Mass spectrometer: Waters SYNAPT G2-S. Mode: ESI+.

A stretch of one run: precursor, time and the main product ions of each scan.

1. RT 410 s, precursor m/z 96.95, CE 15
70.54(760),77.30(999)

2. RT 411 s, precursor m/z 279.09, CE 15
122.99(163),128.05(207),170.02(192),173.05(999),174.05(167),201.04(696),201.04(892),203.05(414),261.13(281),279.09(605)

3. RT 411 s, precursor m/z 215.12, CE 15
50.52(733),118.06(337),128.05(279),140.91(733),148.93(440),215.12(999),215.13(775)

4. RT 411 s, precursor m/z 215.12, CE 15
56.84(430),62.29(344),84.05(859),116.92(354),123.07(419),125.73(795),141.20(473),152.82(398),155.56(999),186.63(430)

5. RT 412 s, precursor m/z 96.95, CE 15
79.19(999)

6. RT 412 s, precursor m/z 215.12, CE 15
85.02(88),91.05(76),92.89(147),113.06(68),118.91(187),126.65(999),130.96(68),140.90(119),172.02(76),215.12(302)

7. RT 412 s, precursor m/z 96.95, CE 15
65.04(999)

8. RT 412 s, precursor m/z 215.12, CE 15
54.42(584),60.01(386),69.06(377),106.64(622),110.94(481),132.60(443),136.59(386),142.36(339),147.83(999),179.78(377)

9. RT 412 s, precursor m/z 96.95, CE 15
65.75(786),70.22(999)

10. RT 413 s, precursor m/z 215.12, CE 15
61.37(474),85.73(178),86.60(165),114.98(203),132.90(286),140.95(241),184.08(256),201.04(135),215.12(999),215.12(685)

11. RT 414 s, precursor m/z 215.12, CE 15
57.54(633),83.35(455),84.03(444),97.20(699),101.37(999),130.06(633),171.03(610),197.85(466),200.86(655),215.12(974)

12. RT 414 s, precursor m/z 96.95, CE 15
79.61(999),79.72(375)

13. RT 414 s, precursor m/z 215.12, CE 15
118.91(738),131.04(666),133.93(321),136.92(333),162.08(678),166.21(999),200.08(428),200.10(500),203.14(357),215.12(321)

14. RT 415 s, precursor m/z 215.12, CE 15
86.43(747),97.57(393),107.55(606),119.09(417),120.43(488),134.16(771),136.93(409),174.68(417),187.14(417),191.13(999)

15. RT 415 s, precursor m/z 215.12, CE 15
128.90(230),145.08(168),147.45(124),154.90(246),173.98(310),177.14(168),215.12(999)

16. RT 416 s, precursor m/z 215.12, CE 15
50.32(653),53.74(559),83.04(999),106.35(733),116.65(586),118.58(626),148.97(533),157.93(545),162.49(519),215.12(506)

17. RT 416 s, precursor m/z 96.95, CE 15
51.94(999),51.97(259),55.47(778),81.81(149)

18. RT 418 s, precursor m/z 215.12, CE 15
111.03(296),113.95(271),116.93(382),134.93(814),138.98(259),142.95(271),188.07(641),190.22(234),215.12(999),215.16(271)

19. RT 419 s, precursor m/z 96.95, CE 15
53.24(492),59.76(999),61.25(492),62.68(298),62.81(328),67.52(328),75.52(373),83.75(477),84.29(418),93.77(641)

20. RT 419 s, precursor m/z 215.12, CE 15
84.96(418),92.89(345),108.86(490),113.22(345),136.92(890),155.97(381),160.63(781),182.91(345),190.59(999),201.22(636)

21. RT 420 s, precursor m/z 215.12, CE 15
102.99(124),103.95(220),149.05(248),154.97(248),170.82(146),203.14(231),215.12(999)

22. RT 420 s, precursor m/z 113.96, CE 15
54.56(999)

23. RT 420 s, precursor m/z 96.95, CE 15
55.48(388),56.46(581),64.29(850),67.30(343),70.60(340),75.00(432),75.21(537),85.26(432),88.14(999),92.59(343)

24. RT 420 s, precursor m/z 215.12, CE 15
70.34(283),71.84(999),118.92(234),125.68(283),151.46(197),159.91(395),161.02(320),191.25(666),215.12(419)

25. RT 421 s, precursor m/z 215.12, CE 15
105.67(288),112.98(566),124.96(165),137.39(360),140.96(546),141.00(155),155.06(783),199.03(225),209.60(999),215.12(237)

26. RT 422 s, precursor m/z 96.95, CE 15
58.99(999)

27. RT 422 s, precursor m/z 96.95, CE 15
59.30(999),61.23(288),66.05(287),67.16(363),73.89(257),76.34(484),89.34(272),90.56(651),92.53(711),93.20(605)

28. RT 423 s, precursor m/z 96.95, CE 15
96.00(999)

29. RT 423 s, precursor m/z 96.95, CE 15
50.69(208),56.99(158),64.29(250),70.76(216),70.77(150),75.11(200),79.01(308),83.35(175),84.70(999),88.26(682)

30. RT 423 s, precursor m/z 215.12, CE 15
71.92(638),96.28(217),112.25(999),112.99(246),114.86(536),127.27(652),135.25(463),183.09(232),203.14(261),215.12(232)

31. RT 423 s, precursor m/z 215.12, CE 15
81.94(151),97.92(202),118.91(151),119.07(656),119.13(232),124.96(192),132.98(555),151.93(535),173.90(999),215.12(232)

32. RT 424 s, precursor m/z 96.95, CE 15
50.28(456),53.82(785),59.60(568),59.73(856),60.14(785),61.00(493),86.25(999),87.16(928),89.93(731),94.46(571)

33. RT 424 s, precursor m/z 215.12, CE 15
138.70(384),139.93(170),142.08(999),142.92(113),144.07(113),146.09(118),151.42(113),202.58(506),212.76(166),215.12(257)

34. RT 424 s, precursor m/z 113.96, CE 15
69.43(686),72.12(999),84.68(995)

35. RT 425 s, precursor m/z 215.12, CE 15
88.56(472),88.95(458),97.89(354),118.91(999),132.05(583),132.90(687),159.06(687),199.06(520)

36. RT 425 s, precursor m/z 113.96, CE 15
52.10(999)

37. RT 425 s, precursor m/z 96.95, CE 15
50.48(122),53.86(999),57.45(141),64.28(371),69.56(128),78.96(135),81.67(122),83.44(141),92.14(96)

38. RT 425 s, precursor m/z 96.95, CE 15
77.20(999)

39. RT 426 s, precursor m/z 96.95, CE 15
56.10(599),63.06(749),64.40(999),67.44(650),69.97(460),75.98(583),82.23(500),85.32(916),86.73(613),92.94(450)

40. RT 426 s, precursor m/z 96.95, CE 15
75.71(999)

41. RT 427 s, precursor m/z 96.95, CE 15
80.82(999)

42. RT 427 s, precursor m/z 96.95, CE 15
50.15(142),51.08(216),56.78(164),57.32(999),67.80(133),68.24(343),69.39(216),72.25(364),81.57(149),84.08(283)

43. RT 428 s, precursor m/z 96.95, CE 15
53.59(999)

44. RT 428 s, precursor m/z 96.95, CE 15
61.23(427),72.00(999),73.46(749),79.60(845),81.54(416),82.64(402),85.79(361),88.99(402),90.92(389),92.00(444)

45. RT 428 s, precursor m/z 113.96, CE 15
72.93(49),77.46(999),77.50(33)

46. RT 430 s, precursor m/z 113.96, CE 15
53.93(661),54.23(384),59.09(384),74.58(410),80.48(999),90.72(718),92.54(538)

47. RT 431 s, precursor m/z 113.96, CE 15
66.80(999)

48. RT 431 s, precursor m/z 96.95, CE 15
97.26(999)

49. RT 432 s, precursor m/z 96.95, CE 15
55.02(343),65.73(289),69.24(299),70.44(511),73.66(255),79.34(421),81.03(255),88.44(344),91.08(251),92.36(999)

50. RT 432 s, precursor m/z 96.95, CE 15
77.76(999),80.60(805)

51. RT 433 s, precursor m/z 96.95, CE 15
61.22(999),87.37(810)

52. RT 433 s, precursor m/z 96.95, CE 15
51.57(298),53.77(309),56.80(999),59.68(447),59.75(760),64.56(328),72.24(701),74.56(939),88.69(626),89.57(313)

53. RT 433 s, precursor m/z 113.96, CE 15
61.37(999),79.05(753)

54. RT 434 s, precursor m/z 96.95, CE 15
56.95(91),57.98(95),62.56(236),64.89(59),72.15(60),77.94(102),84.86(999),89.45(84),92.02(84),92.79(179)

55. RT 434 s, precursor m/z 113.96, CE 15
61.18(431),71.98(147),84.10(209),87.59(999)

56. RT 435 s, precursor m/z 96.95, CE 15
54.75(999)

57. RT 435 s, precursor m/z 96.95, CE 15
53.68(385),53.87(333),69.03(271),75.30(270),75.80(271),76.13(198),78.22(999),91.55(458),93.58(562),94.38(333)

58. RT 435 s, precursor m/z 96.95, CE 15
52.45(934),74.09(999)

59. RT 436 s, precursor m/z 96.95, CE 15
53.27(856),55.97(642),61.50(678),64.59(928),65.84(600),68.11(535),77.09(642),86.11(999),93.87(820),94.30(714)

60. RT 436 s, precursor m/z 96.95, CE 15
55.16(373),69.99(482),71.49(325),71.70(169),71.80(421),85.27(251),86.97(289),95.32(999)

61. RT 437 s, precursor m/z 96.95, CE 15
67.80(999)

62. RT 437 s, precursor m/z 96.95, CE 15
50.47(361),55.76(999),59.87(298),60.74(223),66.28(308),70.63(254),74.22(307),81.99(202),82.50(234),89.16(202)

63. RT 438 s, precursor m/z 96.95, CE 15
51.34(614),62.85(456),70.44(438),73.02(403),73.44(761),77.65(488),81.81(473),83.01(999),87.01(683),94.76(701)

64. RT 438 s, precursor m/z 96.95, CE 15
71.36(999),82.57(464),85.55(515),85.99(421),92.45(339),93.35(268)

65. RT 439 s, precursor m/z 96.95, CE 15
80.35(999)

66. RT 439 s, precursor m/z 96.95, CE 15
54.85(320),55.62(462),59.91(283),60.92(264),64.55(999),65.95(545),71.44(264),77.63(641),79.42(490),81.36(980)

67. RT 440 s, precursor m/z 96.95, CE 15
51.10(985),61.19(999),62.40(403),63.92(855),65.22(452),66.97(307),69.05(355),71.43(517),85.36(611),94.21(484)

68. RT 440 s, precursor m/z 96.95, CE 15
81.10(322),89.38(999)

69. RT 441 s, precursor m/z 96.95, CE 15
51.59(712),52.57(601),53.82(398),64.32(527),68.82(388),69.57(999),79.02(398),85.10(444),87.00(546),89.45(768)

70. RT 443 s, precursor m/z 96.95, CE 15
51.04(999),56.11(652)

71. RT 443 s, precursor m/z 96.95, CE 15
50.48(330),55.31(243),62.46(547),63.04(243),65.88(398),79.15(999),80.51(392),87.71(274),95.18(236),97.05(249)

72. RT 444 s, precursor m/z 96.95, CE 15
81.11(999)

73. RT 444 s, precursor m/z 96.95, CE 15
60.01(999),72.37(516)

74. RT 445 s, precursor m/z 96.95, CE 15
53.76(523),57.28(318),65.75(775),65.78(268),67.79(336),71.60(859),72.03(999),75.15(308),80.42(373),92.13(364)

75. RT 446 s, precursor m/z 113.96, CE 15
95.58(861),96.20(999)

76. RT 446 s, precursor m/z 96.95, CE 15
61.80(999)

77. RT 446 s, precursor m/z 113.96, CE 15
90.25(999)

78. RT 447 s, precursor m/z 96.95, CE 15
56.77(999)

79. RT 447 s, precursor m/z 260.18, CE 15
84.07(38),85.02(999),115.68(35),144.10(212),145.10(24),169.49(57),179.66(24),201.11(67),202.11(32),260.18(443)

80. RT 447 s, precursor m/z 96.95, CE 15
94.55(999)

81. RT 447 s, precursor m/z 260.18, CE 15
84.07(42),85.02(999),86.02(27),144.10(162),201.11(90),260.18(423)

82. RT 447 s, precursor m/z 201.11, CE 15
60.76(540),61.74(352),70.38(329),83.04(259),85.02(329),94.84(306),116.96(223),144.90(999),156.08(282),174.08(329)

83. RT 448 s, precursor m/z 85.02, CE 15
71.78(999)

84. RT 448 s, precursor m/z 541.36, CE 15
122.09(35),201.30(60),223.09(999),224.09(197),282.17(659),377.52(35),383.88(51),441.65(70),529.67(146),532.83(147)

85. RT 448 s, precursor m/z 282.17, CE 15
53.82(522),80.99(722),140.10(707),170.09(400),173.29(522),176.44(830),185.11(522),253.09(999),270.21(615),282.12(353)

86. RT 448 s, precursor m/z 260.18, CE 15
84.07(33),85.02(999),86.02(41),144.10(138),201.11(95),260.18(536)

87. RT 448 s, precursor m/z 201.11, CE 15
76.75(999),80.79(65),85.02(627),127.88(117),128.89(94),186.22(108)

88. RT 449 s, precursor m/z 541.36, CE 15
223.09(999),223.25(28),223.44(33),224.09(100),282.16(666),282.94(31),283.17(93),356.69(61),387.80(59),449.76(35)

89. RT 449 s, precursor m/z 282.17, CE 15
67.92(282),79.26(551),84.57(500),93.01(833),106.06(602),139.05(512),157.08(295),199.03(359),205.12(384),213.07(999)

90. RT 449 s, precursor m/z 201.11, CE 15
57.03(133),80.95(63),85.02(999),102.45(119),132.86(101),147.93(59),159.98(70)

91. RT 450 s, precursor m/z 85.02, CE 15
64.70(674),71.40(999),72.82(551)

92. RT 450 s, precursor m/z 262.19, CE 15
84.07(101),85.02(999),86.02(595),87.02(119),144.10(130),145.10(107),198.32(129),198.38(93),202.11(141),262.19(135)

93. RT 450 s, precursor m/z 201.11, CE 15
61.23(81),85.02(999),85.79(88),89.43(59),141.06(121),142.57(151),144.20(118),194.73(66)

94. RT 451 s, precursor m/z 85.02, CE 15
83.77(999)

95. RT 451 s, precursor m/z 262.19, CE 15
84.07(61),85.02(999),86.02(384),87.03(126),144.10(47),145.10(95),146.10(41),201.11(29),202.11(54),262.19(217)

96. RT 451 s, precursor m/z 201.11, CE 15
73.27(169),79.56(192),84.07(155),85.02(999),99.67(301),106.60(187),126.30(684),140.96(219),144.29(338),175.01(205)

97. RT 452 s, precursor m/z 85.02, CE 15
63.82(999)

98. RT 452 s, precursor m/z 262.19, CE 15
72.08(59),85.02(999),86.02(588),87.03(59),144.10(92),145.10(250),146.10(47),202.11(71),204.11(47),262.19(144)

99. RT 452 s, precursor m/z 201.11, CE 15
82.97(256),85.02(999),85.65(232),99.09(405),106.97(217),113.01(461),126.96(869),144.93(608),162.39(478),174.09(492)

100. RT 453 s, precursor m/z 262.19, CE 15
85.02(999),85.14(47),85.23(53),86.02(522),132.90(44),144.10(48),145.10(316),165.06(46),202.11(140),262.19(63)

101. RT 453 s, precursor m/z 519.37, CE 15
85.02(106),86.02(29),201.11(98),260.18(999),261.19(147)

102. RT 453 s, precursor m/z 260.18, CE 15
84.07(44),85.02(999),86.02(53),117.08(22),144.10(128),201.11(108),260.18(448)

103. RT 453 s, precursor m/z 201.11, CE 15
53.13(169),85.02(157),109.40(209),115.04(179),125.41(406),125.44(214),128.47(148),142.10(207),186.31(999),189.07(148)

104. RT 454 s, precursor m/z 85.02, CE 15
69.60(999)

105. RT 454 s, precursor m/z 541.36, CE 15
140.52(106),162.93(72),198.93(58),223.09(999),224.09(77),224.10(74),271.32(174),282.17(514),283.17(101),465.84(70)

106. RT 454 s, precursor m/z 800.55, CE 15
223.09(999),282.17(506),338.91(388),396.83(171),477.25(136),480.62(138),541.36(457),607.98(166),650.32(120),677.77(164)

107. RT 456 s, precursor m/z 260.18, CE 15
84.07(28),85.02(999),86.03(32),117.08(22),144.10(230),201.10(29),201.11(100),223.00(23),260.10(29),260.18(506)

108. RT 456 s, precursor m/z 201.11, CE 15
72.07(999),116.92(900),124.96(783),131.96(398),161.07(567),162.10(367),182.13(834),189.07(550)

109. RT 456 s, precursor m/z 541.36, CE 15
223.09(999),224.09(252),277.17(216),319.75(143),334.80(90),441.07(66),457.14(70),507.11(212),526.30(86),532.85(173)

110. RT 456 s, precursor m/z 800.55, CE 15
239.89(237),275.00(305),282.74(423),511.07(423),638.67(423),694.78(694),700.48(999),773.37(305)

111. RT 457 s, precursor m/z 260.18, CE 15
85.02(999),86.03(73),86.62(47),87.02(49),92.51(60),135.10(49),144.10(102),201.11(110),231.23(79),260.18(336)

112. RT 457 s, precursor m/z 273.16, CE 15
50.12(44),61.02(20),129.87(33),141.06(23),198.94(22),228.74(26),235.06(33),247.73(32),273.17(999),273.50(24)

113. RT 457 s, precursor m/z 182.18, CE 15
87.42(568),90.23(350),97.89(341),97.96(999),121.26(516),143.68(498),155.18(297),157.08(437),176.89(454),182.19(454)

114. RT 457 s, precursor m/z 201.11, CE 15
67.45(306),76.01(530),78.08(513),85.78(242),102.71(677),105.06(999),110.37(902),125.01(580),146.18(338),194.16(709)

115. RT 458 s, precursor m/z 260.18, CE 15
85.02(999),86.02(74),112.98(38),140.89(37),144.09(121),170.58(56),201.11(82),202.11(37),260.18(314),260.19(148)

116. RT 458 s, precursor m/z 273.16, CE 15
129.06(25),133.85(34),143.39(23),144.53(17),216.13(16),220.13(31),237.56(32),253.68(62),259.14(19),273.17(999)

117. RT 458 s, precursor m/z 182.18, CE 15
84.47(117),84.95(83),95.96(70),97.96(85),131.04(73),144.84(102),155.07(251),166.07(70),180.50(70),182.19(999)

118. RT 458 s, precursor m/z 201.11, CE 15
55.92(147),84.95(147),96.06(236),105.06(660),114.95(330),117.06(999),162.47(137),177.10(183),199.48(394)
